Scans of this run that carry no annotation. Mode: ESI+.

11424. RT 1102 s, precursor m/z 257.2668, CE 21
MZ                RelativeIntensity
52.9324           1
66.9726           1
108.9523          1
195.0125          2
196.0049          2
210.9920          1
241.1784          1
257.2669          100

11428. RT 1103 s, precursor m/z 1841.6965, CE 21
MZ                RelativeIntensity
222.2660          91
322.3994          86
376.8092          81
683.2211          94
821.7776          94
1052.2292         100

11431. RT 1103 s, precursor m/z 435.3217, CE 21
MZ                RelativeIntensity
55.4994           27
56.2256           25
57.8238           24
58.1054           28
68.1722           29
102.4946          32
145.2856          33
146.5920          28
185.1331          32
307.7619          30
435.3252          100

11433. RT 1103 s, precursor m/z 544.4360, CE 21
MZ                RelativeIntensity
124.0812          71
128.9084          84
131.9525          67
184.1079          63
227.0839          100
305.8258          62
322.2495          70
409.7612          69

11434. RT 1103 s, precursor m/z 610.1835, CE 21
MZ                RelativeIntensity
80.9075           9
80.9177           11
102.9696          10
102.9738          10
221.0838          11
323.2311          11
355.0700          100
374.0794          9
537.5363          27
603.7597          12
610.1833          85

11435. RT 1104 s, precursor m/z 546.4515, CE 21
MZ                RelativeIntensity
77.8708           29
92.0119           29
156.1384          100

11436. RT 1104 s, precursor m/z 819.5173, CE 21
MZ                RelativeIntensity
117.1182          91
129.1239          75
134.0933          94
147.0136          74
156.1746          100
156.8433          84
159.1228          76
225.0477          71
268.3064          92
416.3828          77

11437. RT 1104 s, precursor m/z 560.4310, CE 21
MZ                RelativeIntensity
66.9018           54
67.0706           51
108.8683          61
170.1543          100
188.9989          69
285.1715          67
299.0746          58
379.2137          57
518.4501          86

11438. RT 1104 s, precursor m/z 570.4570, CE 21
MZ                RelativeIntensity
69.0257           16
75.0738           18
81.0088           18
89.0598           39
128.8294          17
133.0858          31
138.9659          16
155.9678          18
371.2278          38
380.3699          17
570.4572          100

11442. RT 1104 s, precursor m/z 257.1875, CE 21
MZ                RelativeIntensity
82.0033           1
115.0991          1
154.1590          1
164.0447          1
195.0126          2
196.0050          1
215.0904          1
218.7962          1
243.1271          1
257.1875          100

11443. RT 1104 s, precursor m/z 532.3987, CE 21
MZ                RelativeIntensity
60.9931           17
99.9538           15
103.8967          18
142.1224          100
173.8895          18
181.0623          18
459.5536          19

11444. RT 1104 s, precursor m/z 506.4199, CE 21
MZ                RelativeIntensity
55.4697           77
75.0279           100
78.0155           94
85.6609           92
173.2386          94
300.6240          94
422.4892          91

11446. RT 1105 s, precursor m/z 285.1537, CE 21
MZ                RelativeIntensity
55.9500           11
61.9892           9
116.9662          47
148.1733          11
159.0134          49
201.0603          54
231.7646          12
241.0913          27
243.1072          47
285.1546          100

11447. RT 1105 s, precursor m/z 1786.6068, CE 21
MZ                RelativeIntensity
245.5014          77
285.1238          91
287.4632          78
293.6710          78
313.4635          78
350.4565          80
533.1183          73
561.1192          74
1488.1509         95
1780.0515         100

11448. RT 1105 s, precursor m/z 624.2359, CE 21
MZ                RelativeIntensity
66.0251           7
88.1120           100
188.9021          6
261.1290          7
299.3050          10
344.6972          7
521.9974          7
537.5379          10
565.5677          16
624.2341          15

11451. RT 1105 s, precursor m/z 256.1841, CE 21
MZ                RelativeIntensity
125.1072          1
194.0094          4
256.1841          100

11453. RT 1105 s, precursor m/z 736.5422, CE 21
MZ                RelativeIntensity
242.2759          3
403.2446          3
499.8589          3
526.1281          3
551.3292          10
607.3916          16
663.4506          14
736.5426          100

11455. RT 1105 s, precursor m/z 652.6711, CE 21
MZ                RelativeIntensity
88.1121           100
167.0704          6
183.1062          7
565.5668          10
652.6713          35

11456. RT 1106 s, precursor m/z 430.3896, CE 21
MZ                RelativeIntensity
60.0808           33
64.9774           16
73.0469           12
91.0577           10
101.9767          11
104.0775          8
104.9370          9
133.9323          8
147.0426          9
158.9641          100
203.9850          9
208.9528          9
210.9740          9
430.3888          14

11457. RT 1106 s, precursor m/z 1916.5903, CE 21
MZ                RelativeIntensity
160.8962          66
200.1642          62
202.0899          100
272.5154          56
313.5689          70
330.1611          59
364.4502          65
945.0538          65
1408.8157         63
1439.7269         61
1536.8309         70

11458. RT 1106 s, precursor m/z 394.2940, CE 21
MZ                RelativeIntensity
57.9298           24
91.8969           28
149.0233          46
150.0267          43
151.0274          32
209.1177          100
263.7390          32

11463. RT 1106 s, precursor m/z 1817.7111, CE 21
MZ                RelativeIntensity
217.0613          85
237.4253          87
739.4167          100
950.1317          100
1307.4376         95
1394.7437         94

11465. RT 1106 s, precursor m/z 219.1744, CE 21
MZ                RelativeIntensity
68.0617           2
177.0910          2
219.1743          100

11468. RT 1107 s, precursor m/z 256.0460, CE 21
MZ                RelativeIntensity
125.1074          11
157.0791          10
194.0092          77
256.0460          100

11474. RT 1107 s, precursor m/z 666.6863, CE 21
MZ                RelativeIntensity
101.0560          5
101.0662          4
102.1277          100
202.0662          5
308.2043          5
362.8501          5
546.9864          5
557.9323          5
565.5672          15
666.6877          19

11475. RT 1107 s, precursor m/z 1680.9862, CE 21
MZ                RelativeIntensity
163.2537          98
184.2008          93
194.2750          78
291.2824          85
836.1420          100
1307.7703         97
1415.9852         92

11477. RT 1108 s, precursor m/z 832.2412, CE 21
MZ                RelativeIntensity
221.0848          17
239.0955          12
281.0518          11
285.0103          9
299.0611          14
331.7407          8
355.0703          63
415.0383          11
732.5984          7
832.2377          100

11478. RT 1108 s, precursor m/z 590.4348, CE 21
MZ                RelativeIntensity
102.1275          100
173.8932          22
311.0527          19
590.4312          28

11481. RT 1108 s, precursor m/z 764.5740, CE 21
MZ                RelativeIntensity
102.1276          100
764.5737          36

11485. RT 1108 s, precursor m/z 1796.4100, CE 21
MZ                RelativeIntensity
235.9167          100
325.0932          99
398.9440          98
1423.2778         96

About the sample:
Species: Homo sapiens; human cytomegalovirus
MS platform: Thermo Orbitrap Exploris 240
Preparation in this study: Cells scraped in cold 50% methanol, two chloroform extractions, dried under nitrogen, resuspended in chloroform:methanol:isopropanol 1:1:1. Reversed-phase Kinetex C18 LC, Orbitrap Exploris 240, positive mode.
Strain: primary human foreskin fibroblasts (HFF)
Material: cultured primary fibroblast cells
Treatment: HCMV infection with vehicle (water)
Time: 72 hours post infection
Method: positive mode, reversed phase C18
Study: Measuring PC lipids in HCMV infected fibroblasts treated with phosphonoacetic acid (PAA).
